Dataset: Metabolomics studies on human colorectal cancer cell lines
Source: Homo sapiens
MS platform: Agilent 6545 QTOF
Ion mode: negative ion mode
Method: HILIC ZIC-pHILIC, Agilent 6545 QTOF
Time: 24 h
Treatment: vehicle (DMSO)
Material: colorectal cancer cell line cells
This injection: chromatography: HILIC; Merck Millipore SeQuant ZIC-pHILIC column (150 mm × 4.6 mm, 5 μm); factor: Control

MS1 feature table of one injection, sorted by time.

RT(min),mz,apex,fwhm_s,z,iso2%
30.98,800.138,2.9e3,49,-,-
30.99,444.997,4.5e3,18,-,-
30.99,844.948,3.4e3,46,-,-
30.99,373.105,3.0e3,9,-,-
30.99,603.989,2.9e3,4,-,-
30.99,331.001,2.9e3,4,-,-
30.99,433.093,2.3e3,23,-,-
31.00,342.047,2.1e3,5,-,-
31.02,344.063,2.5e3,15,-,-
31.02,191.019,2.5e3,5,-,-
31.02,220.937,2.2e3,28,-,-
31.67,249.973,7.4e3,14,-,-
31.69,417.071,3.0e3,7,-,-
31.76,249.992,6.4e3,4,-,-
31.82,417.096,2.9e3,8,-,-
